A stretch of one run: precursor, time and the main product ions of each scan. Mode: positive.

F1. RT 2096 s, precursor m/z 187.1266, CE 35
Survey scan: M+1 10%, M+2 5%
89.036 7
89.976 100
107.073 8
119.074 11
133.110 13
143.027 14
145.132 6
147.089 16
161.156 24
171.140 46

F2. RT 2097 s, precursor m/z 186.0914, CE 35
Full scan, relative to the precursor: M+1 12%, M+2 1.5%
92.062 57
93.119 46
108.017 73
109.034 100
126.049 10
140.101 21
141.082 8
157.993 9
168.097 49
169.159 53

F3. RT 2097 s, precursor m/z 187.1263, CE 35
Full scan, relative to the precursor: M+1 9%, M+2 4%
87.954 100
89.002 61
105.002 6
110.149 5
128.022 5
142.130 29
143.066 6
145.989 24
160.150 14
170.168 73

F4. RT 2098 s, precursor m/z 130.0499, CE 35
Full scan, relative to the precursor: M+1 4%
83.969 100

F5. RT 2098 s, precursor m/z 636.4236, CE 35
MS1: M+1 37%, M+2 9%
495.416 11
618.333 100

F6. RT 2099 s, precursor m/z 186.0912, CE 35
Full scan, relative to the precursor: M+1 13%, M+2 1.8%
92.009 45
93.069 39
108.023 61
109.020 100
126.104 14
140.033 32
158.181 12
166.987 5
168.059 58
169.108 59

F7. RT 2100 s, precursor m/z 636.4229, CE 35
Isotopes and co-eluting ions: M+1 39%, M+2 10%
495.502 10
618.354 100

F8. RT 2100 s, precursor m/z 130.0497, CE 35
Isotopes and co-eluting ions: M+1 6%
83.995 100

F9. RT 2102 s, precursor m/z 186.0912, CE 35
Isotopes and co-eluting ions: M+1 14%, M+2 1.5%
92.031 48
93.116 39
108.034 65
108.976 100
126.003 19
140.035 40
144.057 7
158.190 18
168.064 64
169.127 54

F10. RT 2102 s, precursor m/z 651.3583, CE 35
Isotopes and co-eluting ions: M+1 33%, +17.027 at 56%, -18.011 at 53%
184.185 13
339.280 10
343.317 11
519.779 12
558.416 21
566.326 10
569.794 14
615.422 25
632.516 75
633.347 100

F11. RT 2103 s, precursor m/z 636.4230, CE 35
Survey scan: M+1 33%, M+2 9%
495.373 11
618.380 100

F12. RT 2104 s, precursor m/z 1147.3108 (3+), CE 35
1025.753 13
1082.331 13
1117.924 10
1134.721 9
1224.199 13
1388.492 13
1445.643 16
1480.114 18
1480.919 8
1489.389 100

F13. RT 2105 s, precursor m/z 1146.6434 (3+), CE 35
1082.129 26
1134.583 46
1223.922 36
1280.472 22
1436.847 23
1445.324 20
1480.073 78
1480.891 20
1488.848 100
1489.470 59

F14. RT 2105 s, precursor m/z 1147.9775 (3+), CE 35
1082.513 11
1083.365 8
1135.360 11
1224.077 12
1445.674 11
1446.595 9
1480.135 11
1480.856 10
1489.643 100
1490.877 11

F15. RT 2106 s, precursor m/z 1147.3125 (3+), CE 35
1026.315 14
1082.213 16
1082.999 14
1117.888 17
1167.576 15
1223.984 22
1389.249 14
1446.524 14
1489.234 100
1490.262 73

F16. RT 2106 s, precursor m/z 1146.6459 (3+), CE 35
1117.702 15
1134.613 20
1223.948 31
1281.040 11
1436.204 13
1445.798 20
1480.076 93
1480.840 15
1489.109 100
1490.047 12

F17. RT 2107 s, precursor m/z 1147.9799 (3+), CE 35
1026.209 15
1082.440 23
1135.413 16
1224.049 21
1281.002 18
1446.507 26
1480.166 15
1481.098 19
1489.238 100
1490.251 71

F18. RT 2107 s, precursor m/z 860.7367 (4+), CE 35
716.633 53
787.235 22
813.877 28
896.977 35
897.684 32
932.754 67
976.251 48
992.958 100
993.591 73
1026.269 46

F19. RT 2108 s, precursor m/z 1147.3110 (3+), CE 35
1025.847 20
1082.328 28
1117.890 19
1167.454 15
1224.049 28
1389.148 18
1445.573 19
1480.802 30
1489.107 100
1489.972 90

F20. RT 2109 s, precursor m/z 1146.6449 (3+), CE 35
1134.636 15
1223.821 14
1280.533 6
1387.895 10
1437.078 7
1445.687 19
1479.878 11
1480.505 18
1489.073 100
1489.962 12

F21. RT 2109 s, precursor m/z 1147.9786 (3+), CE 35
1025.885 16
1082.670 24
1224.281 14
1388.060 16
1389.099 17
1446.126 20
1480.517 32
1488.600 14
1489.305 72
1490.156 100

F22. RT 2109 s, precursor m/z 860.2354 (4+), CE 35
716.660 50
896.972 50
897.662 38
932.493 32
933.122 33
976.282 53
992.766 59
993.485 100
1003.792 29
1025.891 65

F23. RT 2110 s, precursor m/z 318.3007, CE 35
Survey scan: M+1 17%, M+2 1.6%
282.288 49
300.330 100

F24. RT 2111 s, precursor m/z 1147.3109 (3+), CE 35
1025.907 21
1082.048 16
1082.790 24
1117.934 17
1223.994 21
1445.681 24
1488.668 37
1489.279 66
1489.995 100
1491.109 22

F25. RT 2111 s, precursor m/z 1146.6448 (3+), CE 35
1082.072 26
1134.279 25
1224.114 32
1280.606 23
1387.817 25
1445.255 23
1479.725 89
1480.366 100
1488.714 86
1489.371 85

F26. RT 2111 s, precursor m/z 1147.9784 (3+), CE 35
1026.402 20
1083.281 20
1117.945 22
1135.349 27
1224.000 30
1446.388 24
1480.762 24
1489.124 100
1489.745 60
1490.393 86

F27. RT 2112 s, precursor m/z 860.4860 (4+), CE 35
716.670 35
897.103 44
932.562 33
933.356 27
976.641 39
987.061 15
993.163 100
1025.747 31
1026.506 22
1082.234 14

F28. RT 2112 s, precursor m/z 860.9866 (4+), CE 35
716.654 59
767.189 27
896.831 33
897.618 39
932.733 83
976.330 36
993.018 100
993.716 93
1025.492 27
1026.314 54

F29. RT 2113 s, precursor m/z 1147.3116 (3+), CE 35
1026.223 14
1082.432 17
1117.928 14
1224.001 17
1388.107 12
1445.721 16
1480.059 12
1480.956 13
1489.199 100
1490.219 59

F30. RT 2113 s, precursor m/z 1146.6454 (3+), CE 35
1025.601 24
1134.699 41
1223.966 22
1280.465 19
1436.759 24
1445.978 22
1479.709 61
1480.544 98
1489.018 100
1489.950 32

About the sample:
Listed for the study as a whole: Physcomitrium patens, blank sample
Instrument: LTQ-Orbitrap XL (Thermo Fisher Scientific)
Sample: organism: Physcomitrium patens; treatment: 34S treatment; tissue: gametophore; strain: Gransden
Data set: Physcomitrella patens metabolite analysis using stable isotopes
